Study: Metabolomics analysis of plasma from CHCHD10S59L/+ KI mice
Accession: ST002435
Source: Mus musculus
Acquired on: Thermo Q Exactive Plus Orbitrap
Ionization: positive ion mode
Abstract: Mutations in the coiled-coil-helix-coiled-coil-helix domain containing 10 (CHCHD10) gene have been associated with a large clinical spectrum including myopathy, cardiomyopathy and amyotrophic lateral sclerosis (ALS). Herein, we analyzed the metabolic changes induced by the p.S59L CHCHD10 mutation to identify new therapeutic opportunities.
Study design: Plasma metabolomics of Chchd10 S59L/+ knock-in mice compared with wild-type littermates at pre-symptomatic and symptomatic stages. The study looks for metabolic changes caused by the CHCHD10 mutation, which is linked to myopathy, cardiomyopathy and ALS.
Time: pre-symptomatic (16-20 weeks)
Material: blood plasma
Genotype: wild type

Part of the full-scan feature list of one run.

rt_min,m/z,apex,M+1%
7.33,391.790,4.0e5,-
7.34,392.797,1.4e6,45
7.34,112.896,5.5e5,-
7.34,112.076,4.2e5,-
7.36,138.055,3.3e5,-
7.36,476.350,3.5e5,36
7.36,294.156,3.4e5,-
7.37,706.541,1.6e6,43
7.37,794.534,1.8e6,45
7.37,125.000,3.4e5,-
7.38,98.985,3.4e5,-
7.39,770.536,1.3e6,58
7.39,386.779,1.1e6,40
7.39,61.041,5.1e5,-
7.40,74.097,8.2e5,-
7.40,140.082,3.6e5,-
7.40,151.116,2.0e6,-
7.40,839.568,4.3e5,-
7.41,830.557,1.5e6,43
7.42,188.069,7.2e5,9
7.42,86.909,3.9e5,-
7.42,114.092,5.3e5,-
7.43,74.061,3.7e5,-
7.43,810.532,9.3e5,50
7.43,843.598,3.1e5,-
7.43,758.536,3.1e5,58
7.45,812.517,1.3e6,44
7.45,756.557,1.2e6,48
7.45,752.489,5.7e5,43
7.45,842.594,5.1e5,-
7.45,86.909,5.2e5,-
7.46,84.912,1.3e6,-
7.46,786.531,2.1e6,47
7.46,83.061,1.5e6,-
7.46,840.578,6.0e5,-
7.47,746.536,3.3e5,46
7.48,856.544,3.6e5,51
7.49,246.171,1.5e6,-
7.49,777.586,5.2e5,24
7.51,86.061,6.4e5,-
7.51,748.516,3.7e5,35
7.52,102.092,2.5e6,5
7.54,112.896,5.7e5,-
7.54,321.218,3.1e5,20
7.55,842.525,3.4e5,47
7.55,73.085,1.4e6,-
7.55,162.050,8.1e5,-
7.55,826.528,4.7e5,62
7.55,178.025,4.7e5,-
7.55,804.578,3.4e5,-
7.56,802.526,8.5e5,47
7.56,852.544,3.9e5,52
7.56,804.541,1.3e6,45
7.56,273.218,3.7e5,17
7.57,832.572,4.7e5,49
7.58,828.515,2.6e6,52
7.58,812.545,2.5e6,48
7.58,806.555,4.8e5,-
7.59,404.298,4.5e5,18
7.59,386.779,3.5e5,-
7.61,856.574,6.0e5,47
7.62,86.097,3.8e5,-
7.62,567.239,9.7e5,33
7.64,720.484,7.0e5,40
7.65,712.458,6.1e5,35
7.65,281.198,4.1e5,-
7.65,154.098,3.4e5,-
7.65,86.061,6.4e5,-
7.65,746.500,4.1e5,42
7.66,325.167,1.4e6,41
7.66,86.097,7.9e5,7
7.66,131.082,9.9e5,-
7.67,159.077,1.6e6,-
7.68,221.111,4.7e5,16
7.69,380.257,5.8e5,21
7.69,714.473,1.0e6,42
7.71,692.453,6.8e5,-
7.71,834.589,3.1e5,62
7.72,533.327,4.0e5,35
7.72,112.076,5.6e5,-
7.73,716.488,5.8e5,41
7.75,828.543,2.0e6,47
7.75,708.484,1.3e6,38
7.75,484.316,9.4e5,28
7.75,500.290,3.5e5,30
7.76,462.334,6.2e5,29
7.77,702.473,3.3e5,-
7.78,704.489,8.5e5,39
7.78,728.489,5.5e5,46
7.80,718.468,9.5e5,-
7.81,719.471,3.5e5,28
7.82,678.437,4.2e5,39
7.82,374.209,6.2e5,30
7.82,172.095,4.4e5,-
7.82,374.281,3.9e5,24
7.83,758.572,5.1e5,-
7.84,744.484,3.4e5,43
7.84,686.442,1.4e6,43
7.86,282.120,2.1e6,13
7.86,240.103,6.8e5,21
7.88,806.557,1.0e6,39
7.89,688.458,1.0e6,38
7.92,716.429,5.0e5,41
7.92,690.473,1.3e6,44
7.92,706.468,3.3e5,36
7.93,114.092,4.3e5,-
7.93,704.453,3.6e5,-
7.95,700.457,1.3e6,36
7.95,846.553,3.4e5,58
7.96,533.327,3.3e5,-
7.97,114.092,4.5e5,-
7.98,676.458,2.4e6,39
7.98,674.442,6.4e5,45
7.98,200.090,3.1e5,-
8.01,112.076,6.0e5,-
8.01,546.284,7.5e5,34
8.01,216.121,3.8e5,9
8.02,194.139,1.0e6,11
8.02,104.071,3.0e5,-
8.03,241.204,4.2e5,-
8.03,758.573,3.4e5,61
8.03,233.158,6.7e5,-
8.03,96.922,3.3e5,-
8.04,58.066,5.0e5,-
8.04,88.076,1.9e6,-
8.04,106.087,1.8e6,-
8.04,86.061,9.2e5,8
8.05,716.453,7.9e5,41
8.05,664.420,6.1e5,44
8.05,70.066,4.1e5,-
8.06,313.213,3.1e5,-
8.08,734.500,4.2e5,-
8.08,59.074,4.0e5,-
8.09,58.066,1.6e6,-
8.11,675.445,4.2e5,-
8.11,83.061,2.0e6,-
8.12,694.468,1.8e6,37
8.12,718.467,5.0e5,35
8.12,147.085,4.0e5,-
8.12,134.082,2.5e6,-
8.12,674.442,1.0e6,-
8.12,665.460,8.3e5,26
8.12,686.441,4.9e5,50
8.12,104.071,3.2e5,-
8.13,88.076,1.8e6,-
8.13,758.572,5.3e5,-
8.15,61.041,4.5e5,-
8.15,662.441,2.4e6,39
8.15,664.457,2.2e6,-
8.15,672.424,1.6e6,35
8.15,688.398,1.2e6,32
8.15,104.080,8.0e5,-
8.15,104.136,6.1e5,-
8.16,262.129,3.8e5,-
8.18,61.041,4.4e5,-
8.18,86.061,6.5e5,-
8.18,114.092,5.0e5,-
8.18,280.140,4.0e5,16
8.20,692.452,5.9e5,45
8.20,678.473,4.6e5,43
8.22,648.426,5.4e5,37
8.22,154.098,3.4e5,-
8.23,112.076,5.5e5,-
8.23,186.088,1.2e6,8
8.24,688.457,1.5e6,41
8.24,680.452,6.0e5,39
8.24,676.457,4.1e5,40
8.24,807.641,3.1e5,56
8.25,746.463,6.4e5,50
8.26,448.318,3.2e5,30
8.26,470.300,3.1e5,29
8.27,100.076,5.0e5,7
8.27,637.393,4.4e5,-
8.29,706.468,1.4e6,39
8.29,636.389,1.2e6,-
8.29,660.426,6.7e5,41
8.29,805.625,3.1e5,56
8.29,650.405,4.4e5,-
8.33,688.420,1.1e6,38
8.33,704.392,3.9e5,42
8.33,813.687,2.5e6,51
8.33,690.437,1.2e6,40
8.33,184.074,4.9e5,-
8.34,678.473,3.2e5,-
8.35,646.410,2.1e6,38
8.35,112.896,4.6e5,-
8.36,658.408,8.1e5,36
8.37,704.452,9.3e5,38
8.37,674.382,4.6e5,38
8.38,74.097,1.7e6,5
8.38,650.442,6.6e5,40
8.39,809.657,3.8e5,55
8.40,674.442,6.2e5,40
8.42,785.657,5.4e5,49
8.44,674.405,4.9e5,40
8.45,114.092,5.2e5,-
8.46,652.421,1.4e6,34
8.46,566.383,5.1e5,30
8.46,719.435,3.6e5,-
8.47,70.066,4.4e5,-
